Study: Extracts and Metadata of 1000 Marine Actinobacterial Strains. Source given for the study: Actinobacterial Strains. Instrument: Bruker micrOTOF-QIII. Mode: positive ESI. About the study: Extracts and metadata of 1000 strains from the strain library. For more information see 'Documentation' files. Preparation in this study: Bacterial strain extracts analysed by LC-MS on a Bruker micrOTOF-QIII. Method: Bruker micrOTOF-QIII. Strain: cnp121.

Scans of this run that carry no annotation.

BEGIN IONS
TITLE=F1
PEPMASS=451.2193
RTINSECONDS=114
393.208 19
394.207 4
451.213 100
END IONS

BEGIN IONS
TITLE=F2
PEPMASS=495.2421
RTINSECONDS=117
437.234 15
493.237 4
495.241 100
END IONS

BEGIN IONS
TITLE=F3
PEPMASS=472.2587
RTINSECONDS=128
263.137 4
360.189 3
469.242 3
472.257 100
END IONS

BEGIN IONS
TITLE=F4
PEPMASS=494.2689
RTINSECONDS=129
235.104 5
491.246 4
492.253 3
494.270 100
END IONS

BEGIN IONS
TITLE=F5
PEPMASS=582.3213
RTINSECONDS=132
579.315 5
579.812 5
580.305 7
582.320 100
END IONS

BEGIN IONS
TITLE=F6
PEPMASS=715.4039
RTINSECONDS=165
297.128 2
299.126 4
337.197 5
357.168 1
366.186 2
381.226 25
382.229 5
421.258 1
439.266 3
613.336 1
631.305 1
637.357 4
638.362 1
653.361 2
657.360 3
658.370 1
679.388 1
694.890 1
697.392 7
698.396 4
699.407 1
703.892 1
715.403 100
END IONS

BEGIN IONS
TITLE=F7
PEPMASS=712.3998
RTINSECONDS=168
247.119 4
253.106 8
297.132 7
299.126 10
337.200 28
355.122 7
357.167 8
366.185 26
366.688 11
381.223 100
382.230 9
383.155 6
421.250 4
439.264 13
613.330 5
631.308 5
637.357 18
651.353 4
653.362 8
657.359 17
658.370 4
671.387 4
679.378 8
694.381 17
694.883 16
695.391 7
697.391 50
698.392 12
703.391 15
703.885 14
704.388 10
END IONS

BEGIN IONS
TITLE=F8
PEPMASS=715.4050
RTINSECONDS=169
297.134 1
299.125 2
337.196 6
338.199 1
357.170 2
366.188 2
366.690 1
381.225 23
382.228 5
439.265 2
613.328 2
637.357 5
638.351 1
639.352 1
653.366 2
657.363 2
679.390 1
694.382 2
694.887 3
695.390 1
695.886 1
697.391 13
698.396 6
699.396 1
713.388 3
715.402 100
END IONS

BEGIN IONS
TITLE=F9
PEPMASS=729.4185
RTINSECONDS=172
351.212 10
352.213 2
377.217 3
395.243 22
396.241 7
435.261 3
453.277 4
671.367 3
711.405 15
712.408 5
729.418 100
END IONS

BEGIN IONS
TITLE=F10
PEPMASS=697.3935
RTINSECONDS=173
337.196 6
381.221 22
382.215 5
385.163 5
421.254 7
619.352 6
697.390 100
END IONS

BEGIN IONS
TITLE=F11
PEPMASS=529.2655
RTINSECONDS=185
220.055 6
511.258 5
512.246 5
529.268 100
END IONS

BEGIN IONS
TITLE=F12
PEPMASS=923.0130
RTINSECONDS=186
565.958 8
677.979 28
789.986 39
790.992 7
923.015 100
END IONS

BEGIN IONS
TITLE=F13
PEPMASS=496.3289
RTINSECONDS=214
377.143 3
496.330 100
END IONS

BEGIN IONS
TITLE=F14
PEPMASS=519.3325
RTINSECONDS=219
517.369 100
END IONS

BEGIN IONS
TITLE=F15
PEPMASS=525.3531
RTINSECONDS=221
523.255 12
525.351 100
END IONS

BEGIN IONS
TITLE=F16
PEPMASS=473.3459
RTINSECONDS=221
443.321 14
470.325 5
471.280 8
473.343 100
END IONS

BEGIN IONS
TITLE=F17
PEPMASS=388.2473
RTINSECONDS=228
176.104 4
194.115 5
276.121 41
277.124 9
328.227 8
388.245 100
END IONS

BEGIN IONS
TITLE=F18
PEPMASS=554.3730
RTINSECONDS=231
554.372 100
END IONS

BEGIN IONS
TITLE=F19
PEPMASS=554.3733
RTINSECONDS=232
554.372 100
END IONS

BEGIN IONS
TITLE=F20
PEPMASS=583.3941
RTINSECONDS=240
581.366 3
583.393 100
END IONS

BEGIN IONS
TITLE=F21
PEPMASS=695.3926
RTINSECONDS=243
226.949 5
288.913 5
692.473 5
695.392 100
END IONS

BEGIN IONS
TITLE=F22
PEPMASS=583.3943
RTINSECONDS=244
583.394 100
583.892 60
END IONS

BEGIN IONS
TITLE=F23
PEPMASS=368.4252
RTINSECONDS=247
256.304 14
368.425 100
END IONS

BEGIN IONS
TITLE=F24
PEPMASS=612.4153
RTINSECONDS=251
612.415 94
612.915 100
END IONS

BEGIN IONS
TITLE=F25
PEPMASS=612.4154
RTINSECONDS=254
611.537 3
612.414 100
END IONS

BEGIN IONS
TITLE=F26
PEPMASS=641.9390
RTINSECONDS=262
641.436 100
641.937 70
642.437 28
END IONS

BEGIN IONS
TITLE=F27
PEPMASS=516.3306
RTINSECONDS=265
202.125 3
248.128 9
266.140 5
344.185 7
345.184 3
404.203 10
405.208 4
456.311 12
457.310 4
516.330 100
END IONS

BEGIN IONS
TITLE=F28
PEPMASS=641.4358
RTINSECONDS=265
641.435 100
641.936 97
END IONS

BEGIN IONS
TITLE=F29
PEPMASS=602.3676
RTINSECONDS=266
228.133 5
246.152 8
274.145 7
292.151 11
483.321 5
490.227 6
542.349 23
602.363 100
END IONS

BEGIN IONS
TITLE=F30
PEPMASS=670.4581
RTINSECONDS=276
226.947 4
670.455 100
END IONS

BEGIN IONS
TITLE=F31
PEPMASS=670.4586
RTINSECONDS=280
670.454 100
670.957 65
END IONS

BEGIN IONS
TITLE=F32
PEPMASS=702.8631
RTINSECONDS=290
226.951 21
362.929 5
699.480 72
699.979 100
700.483 47
700.982 17
END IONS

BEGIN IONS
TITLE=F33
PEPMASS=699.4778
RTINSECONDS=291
226.951 4
699.476 100
END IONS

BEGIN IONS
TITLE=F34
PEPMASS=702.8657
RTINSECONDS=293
226.950 27
362.928 5
430.912 5
699.479 90
699.982 100
700.482 55
700.982 18
END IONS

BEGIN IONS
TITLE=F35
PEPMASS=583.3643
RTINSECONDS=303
368.356 6
416.176 5
581.370 5
583.366 100
END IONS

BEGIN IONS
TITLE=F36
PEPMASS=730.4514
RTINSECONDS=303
226.954 5
670.436 5
728.499 100
730.458 25
END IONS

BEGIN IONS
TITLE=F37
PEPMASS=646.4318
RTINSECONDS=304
234.147 5
256.130 5
262.144 5
320.155 6
472.268 6
473.276 5
474.278 13
528.327 5
532.286 9
534.305 8
584.389 16
585.400 6
586.400 8
587.413 7
642.434 5
642.922 15
643.422 10
643.926 9
644.411 100
646.429 91
END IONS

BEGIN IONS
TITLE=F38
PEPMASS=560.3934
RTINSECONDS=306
197.079 4
208.130 4
334.126 4
446.251 18
447.247 5
448.265 7
503.333 7
558.377 100
560.390 84
END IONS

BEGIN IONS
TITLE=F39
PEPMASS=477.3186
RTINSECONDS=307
153.051 2
365.192 16
366.192 5
417.296 2
477.318 100
END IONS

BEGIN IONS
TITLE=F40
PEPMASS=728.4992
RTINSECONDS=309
226.951 4
728.496 100
END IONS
